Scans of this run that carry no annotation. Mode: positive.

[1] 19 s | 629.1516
MAJOR [above 15% of base peak]: 337.0608 / 315.0786. MINOR [below 15%]: 338.0641 / 204.0242 / 279.0553 / 203.0766 / 247.0661 / 316.0820 / 132.0032 / 339.0673 / 217.0558 / 221.0870 / 233.0509 / 138.0526 / 175.0455.

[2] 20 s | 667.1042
MAJOR [above 15% of base peak]: 375.0155 / 315.0786 / 331.0528. MINOR [below 15%]: 376.0184 / 316.0820 / 377.0157 / 353.0342 / 332.0552 / 285.0209 / 359.0433 / 303.0309 / 485.3050 / 667.1027 / 112.8949 / 337.0609 / 403.0067 / 182.0414.

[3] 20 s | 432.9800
MAJOR [above 15% of base peak]: 396.9988 / 337.0609 / 315.0784. MINOR [below 15%]: 398.0018 / 140.0684 / 331.0441 / 204.0238 / 359.0432 / 398.9983 / 287.0545 / 279.0602 / 226.0488 / 269.0486 / 176.0683 / 203.0797 / 243.0693 / 375.0241 / 242.0211.

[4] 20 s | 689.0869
MAJOR [above 15% of base peak]: 353.0352 / 315.0786 / 396.9978. MINOR [below 15%]: 354.0384 / 316.0820 / 337.0607 / 331.0520 / 355.0365 / 397.9993 / 182.0448 / 263.0434 / 352.9729 / 257.0781 / 220.0012 / 375.0210 / 399.0016 / 112.8966 / 359.0493.

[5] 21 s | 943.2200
MAJOR [above 15% of base peak]: 315.0786 / 359.0432. MINOR [below 15%]: 316.0821 / 360.0462 / 651.1318 / 331.0576 / 315.0268 / 182.0438.

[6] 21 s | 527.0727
MAJOR [above 15% of base peak]: 337.0610 / 359.0433 / 396.9929. MINOR [below 15%]: 204.0244 / 269.0474 / 381.0257 / 360.0466 / 176.0659 / 315.0786 / 279.0603 / 199.9906 / 353.0297 / 203.0775 / 287.0635 / 301.0428 / 132.0049 / 337.0224 / 138.0544.

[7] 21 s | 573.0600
MAJOR [above 15% of base peak]: 381.0254 / 280.0909 / 359.0505 / 315.0844 / 221.0215 / 104.1079 / 382.0346 / 337.0668 / 199.9934 / 176.0680. MINOR [below 15%]: 279.0574 / 403.0110 / 104.0535 / 280.9656 / 280.0640 / 331.0502 / 86.0971 / 237.0004.

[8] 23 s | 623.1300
MAJOR [above 15% of base peak]: 331.0441 / 287.0542 / 243.0651. MINOR [below 15%]: 225.0543 / 305.0643 / 332.0471 / 269.0439 / 349.0565 / 315.0797 / 261.0792 / 288.0619 / 257.0776 / 217.0882 / 176.0672 / 199.0772 / 112.8970 / 306.0713 / 333.0530.

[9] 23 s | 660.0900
MAJOR [above 15% of base peak]: 315.0787 / 316.0825. MINOR [below 15%]: 369.0023 / 276.1481 / 316.1395 / 257.0771 / 176.0681 / 258.1349 / 182.0440.

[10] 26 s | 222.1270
MAJOR [above 15% of base peak]: 222.1270. MINOR [below 15%]: 205.0970 / 176.0374 / 177.0412 / 178.0330 / 96.9218 / 163.0869 / 200.9755 / 155.9746 / 84.0816 / 175.0889 / 164.9320 / 136.0772 / 177.9590 / 164.9215 / 172.9548 / 206.1033 / 156.9842.

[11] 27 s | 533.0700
MAJOR [above 15% of base peak]: 324.0006 / 264.9869 / 369.1110 / 367.9918 / 210.0499 / 353.0314. MINOR [below 15%]: 222.0465 / 325.0092 / 369.0048 / 280.0155 / 251.9848 / 239.0117 / 236.9732 / 240.0579 / 238.0031 / 281.9941 / 196.9774 / 222.9562.

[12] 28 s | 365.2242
MAJOR [above 15% of base peak]: 200.1452 / 120.0808 / 166.0862. MINOR [below 15%]: 182.1346 / 201.1487 / 199.1489 / 142.1033 / 167.0895 / 230.0805 / 183.1380 / 188.0710 / 181.1381 / 229.0975 / 121.0844.

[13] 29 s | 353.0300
MAJOR [above 15% of base peak]: 353.0318. MINOR [below 15%]: 309.0361 / 96.9580 / 265.0497 / 188.0712 / 215.0903 / 311.0396 / 267.0477 / 251.0107 / 186.0069 / 197.0782 / 120.0819 / 182.0833 / 123.9830 / 166.0882 / 295.0301 / 134.9986 / 221.0550.

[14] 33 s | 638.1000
MAJOR [above 15% of base peak]: 160.0603 / 293.0975 / 132.0656. MINOR [below 15%]: 473.3277 / 595.9107 / 257.2198 / 374.2360 / 120.0613 / 294.1031 / 145.0187 / 426.7054 / 68.9061.

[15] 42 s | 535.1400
MAJOR [above 15% of base peak]: 331.0439 / 287.0544 / 243.0689 / 305.0694 / 225.0575. MINOR [below 15%]: 269.0471 / 332.0519 / 188.0725 / 482.2687 / 268.1028 / 428.8614 / 261.0769 / 119.8787.

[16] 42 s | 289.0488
MAJOR [above 15% of base peak]: 261.0541 / 279.0644 / 217.0645. MINOR [below 15%]: 262.0580 / 192.0334 / 235.0748 / 215.0493 / 243.0430 / 174.0248 / 84.9604 / 280.0721 / 56.9655 / 206.0520 / 261.0280 / 85.0287 / 233.0618 / 222.0466 / 267.8855.

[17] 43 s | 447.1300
MAJOR [above 15% of base peak]: 261.0540 / 279.0643. MINOR [below 15%]: 262.0616 / 188.0723 / 235.0773 / 243.0463 / 217.0660 / 174.0237 / 316.0643 / 402.1157 / 431.1098 / 192.0356 / 430.1136 / 249.0650 / 215.0506 / 304.3125.

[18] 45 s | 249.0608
MAJOR [above 15% of base peak]: 249.0607 / 226.9538. MINOR [below 15%]: 208.9434 / 203.9389 / 188.0733 / 185.9296 / 230.1421 / 116.0714 / 117.9886 / 231.1455 / 146.0610 / 226.9209 / 86.0968 / 137.1643 / 54.0732 / 111.9470.

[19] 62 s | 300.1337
MAJOR [above 15% of base peak]: 300.1330 / 164.0703 / 195.0947 / 112.1005. MINOR [below 15%]: 252.1146 / 95.0861 / 118.0662 / 110.0723 / 119.0608 / 136.0771 / 120.9030 / 152.0136 / 51.9850.

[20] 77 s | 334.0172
MAJOR [above 15% of base peak]: 287.9841 / 224.0225 / 305.9952 / 180.0362 / 206.0152 / 196.0305. MINOR [below 15%]: 242.0354 / 178.0196 / 198.0457 / 288.9877 / 225.0290 / 294.9229 / 327.1352 / 232.9303 / 324.0300 / 185.1332 / 236.2073 / 234.7944.

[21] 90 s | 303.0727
MAJOR [above 15% of base peak]: 263.9049. MINOR [below 15%]: 281.9177 / 70.0657 / 286.9229 / 303.0745 / 198.0283 / 81.0708 / 159.9473 / 134.0156 / 201.8535 / 265.9128 / 110.0417 / 136.9211.

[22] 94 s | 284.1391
MAJOR [above 15% of base peak]: 148.0757 / 212.1188 / 91.0548 / 69.0705 / 119.0617 / 57.0706 / 71.0860. MINOR [below 15%]: 83.0860 / 85.1019 / 89.0603 / 97.1018 / 81.0701 / 247.7784 / 93.0706 / 55.0552.

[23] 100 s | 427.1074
MAJOR [above 15% of base peak]: 212.1181 / 298.1175 / 213.1219. MINOR [below 15%]: 119.0618 / 299.1268 / 110.0722 / 195.0930 / 215.9993 / 94.0656 / 364.8847 / 215.8888 / 152.0726 / 70.0656 / 155.8441 / 183.8961.

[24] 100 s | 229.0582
MAJOR [above 15% of base peak]: 181.0970 / 229.0577 / 211.1260. MINOR [below 15%]: 182.1036 / 163.9414 / 128.9516 / 56.9655 / 146.9630 / 91.9262 / 84.9602 / 110.0610 / 86.0970 / 212.1286 / 189.1169 / 55.9352 / 125.0723 / 179.0272 / 135.0560.

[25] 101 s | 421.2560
MAJOR [above 15% of base peak]: 110.0712 / 251.1493 / 290.1602 / 308.1750 / 223.1582 / 393.2679 / 421.2623. MINOR [below 15%]: 178.1350 / 291.1659 / 224.1619 / 309.1808 / 203.1639 / 238.0087 / 322.0305.

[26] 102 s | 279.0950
MAJOR [above 15% of base peak]: 243.0759 / 215.0815 / 261.0863 / 279.0933 / 204.0435 / 244.0793. MINOR [below 15%]: 124.0869 / 149.0233 / 156.0133 / 216.0883 / 213.9255 / 243.0530 / 108.0455 / 214.9264 / 257.9705 / 262.0937 / 187.0884 / 162.0567.

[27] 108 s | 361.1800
MAJOR [above 15% of base peak]: 361.1833 / 149.0250. MINOR [below 15%]: 269.0949 / 320.9008 / 295.0764 / 140.8180 / 57.0706 / 332.7852.

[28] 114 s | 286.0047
MAJOR [above 15% of base peak]: 199.0279 / 262.9890 / 280.9993 / 181.0170 / 217.0381. MINOR [below 15%]: 244.9780 / 200.0337 / 263.9969 / 184.0066 / 282.0071 / 183.0353 / 163.0079 / 262.9632 / 201.0457 / 286.0085 / 263.9083 / 56.9656 / 165.9950.

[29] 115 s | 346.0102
MAJOR [above 15% of base peak]: 112.0995 / 302.0179 / 217.0303 / 70.0653. MINOR [below 15%]: 172.0313 / 162.0105 / 243.0093 / 262.9940 / 99.0927 / 174.0108 / 199.0299 / 229.9999 / 114.9360 / 132.9471 / 110.0721 / 346.0145 / 171.9948 / 71.9300.

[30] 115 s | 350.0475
MAJOR [above 15% of base peak]: 280.9992 / 262.9890 / 199.0278 / 181.0170 / 286.0046 / 304.0149. MINOR [below 15%]: 244.9782 / 217.0384 / 263.9930 / 200.0316 / 282.0033 / 308.9719 / 264.9909 / 299.0146 / 163.0084 / 283.0015 / 201.0458 / 262.9626.

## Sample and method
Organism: Homo sapiens
Acquired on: Q Exactive
Preparation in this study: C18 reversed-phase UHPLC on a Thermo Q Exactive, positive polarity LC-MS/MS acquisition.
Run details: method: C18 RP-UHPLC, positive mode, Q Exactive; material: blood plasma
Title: ONR HumanStudy
Keywords: Sleep
